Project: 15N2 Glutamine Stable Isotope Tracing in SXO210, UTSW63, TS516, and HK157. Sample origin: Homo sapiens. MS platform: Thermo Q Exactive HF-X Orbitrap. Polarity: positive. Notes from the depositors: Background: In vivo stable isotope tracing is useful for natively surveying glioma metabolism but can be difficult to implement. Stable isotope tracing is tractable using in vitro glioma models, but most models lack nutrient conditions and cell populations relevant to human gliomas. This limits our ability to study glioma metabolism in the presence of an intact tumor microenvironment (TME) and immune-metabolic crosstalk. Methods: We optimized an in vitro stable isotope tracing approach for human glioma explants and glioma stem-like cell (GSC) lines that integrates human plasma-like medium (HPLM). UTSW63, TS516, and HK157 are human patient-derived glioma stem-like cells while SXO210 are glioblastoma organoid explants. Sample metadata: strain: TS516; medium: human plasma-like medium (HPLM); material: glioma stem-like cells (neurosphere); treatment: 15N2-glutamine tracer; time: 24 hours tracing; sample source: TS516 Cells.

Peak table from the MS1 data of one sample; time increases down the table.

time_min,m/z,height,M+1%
10.40,169.133,3.5e4,-
10.40,421.171,3.4e4,-
10.40,419.314,2.9e4,-
10.40,85.762,2.7e4,-
10.41,147.076,1.7e5,-
10.41,484.983,1.5e5,-
10.41,224.835,9.7e4,-
10.41,245.076,8.1e4,-
10.41,134.044,5.9e4,-
10.41,350.154,5.7e4,-
10.41,478.975,5.4e4,-
10.41,127.050,3.2e4,-
10.41,198.865,3.2e4,-
10.41,224.908,3.2e4,-
10.41,136.039,2.9e4,-
10.43,447.027,3.8e5,16
10.43,463.001,3.6e5,12
10.43,210.079,3.1e5,-
10.43,184.073,3.1e5,-
10.43,102.055,2.6e5,-
10.43,249.071,2.6e5,-
10.43,136.061,1.9e5,-
10.43,287.086,1.5e5,-
10.43,208.117,1.4e5,-
10.43,247.092,1.2e5,-
10.43,271.053,1.2e5,-
10.43,114.055,1.2e5,-
10.43,582.950,1.1e5,-
10.43,566.977,9.5e4,-
10.43,88.039,8.1e4,-
10.43,598.924,7.5e4,-
10.43,157.133,7.0e4,-
10.43,177.086,6.9e4,-
10.43,702.899,6.4e4,-
10.43,269.076,6.4e4,-
10.43,124.039,6.2e4,-
10.43,262.050,6.2e4,-
10.43,287.026,6.0e4,-
10.43,604.931,5.5e4,-
10.43,241.081,5.5e4,-
10.43,198.088,4.8e4,-
10.43,237.115,4.8e4,-
10.43,338.341,4.8e4,-
10.43,176.884,4.5e4,-
10.43,72.044,4.4e4,-
10.43,760.582,4.1e4,-
10.43,383.216,4.0e4,-
10.43,164.091,3.9e4,-
10.43,206.152,3.5e4,-
10.43,232.065,3.5e4,-
10.43,195.122,3.4e4,-
10.43,307.025,3.3e4,-
10.43,353.916,3.0e4,-
10.43,416.012,2.8e4,-
10.43,239.148,2.8e4,-
10.43,158.044,2.7e4,-
10.43,179.048,2.6e4,-
10.43,158.081,2.6e4,-
10.43,107.085,2.5e4,-
10.45,294.834,3.4e5,-
10.45,210.133,3.3e5,10
10.45,205.081,1.7e5,-
10.45,356.075,1.3e5,-
10.45,518.758,9.4e4,-
10.45,73.273,8.3e4,-
10.45,236.889,7.9e4,-
10.45,430.757,7.7e4,-
10.45,310.200,7.0e4,-
10.45,550.706,7.0e4,-
10.45,450.992,6.9e4,-
10.45,436.765,6.2e4,-
10.45,310.809,5.9e4,-
10.45,129.065,5.1e4,-
10.45,217.081,4.9e4,-
10.45,488.949,4.8e4,-
10.45,143.039,4.3e4,-
10.45,194.102,4.2e4,-
10.45,97.076,4.0e4,-
10.45,117.065,4.0e4,-
10.45,73.274,3.8e4,-
10.45,404.175,2.9e4,-
10.45,143.106,2.6e4,-
10.45,449.112,2.6e4,-
10.47,398.809,3.2e5,-
10.47,174.886,2.8e5,-
10.47,382.836,1.9e5,-
10.47,414.783,1.9e5,-
10.47,534.732,9.4e4,-
10.47,429.011,8.4e4,-
10.47,356.838,7.9e4,-
10.47,220.915,7.8e4,-
10.47,257.931,7.3e4,-
10.47,183.964,7.0e4,-
10.47,264.883,6.2e4,-
10.47,556.714,5.2e4,-
10.47,416.780,5.1e4,-
10.47,381.149,5.1e4,-
10.47,606.082,4.9e4,-
10.47,144.934,4.8e4,-
10.47,296.832,4.5e4,-
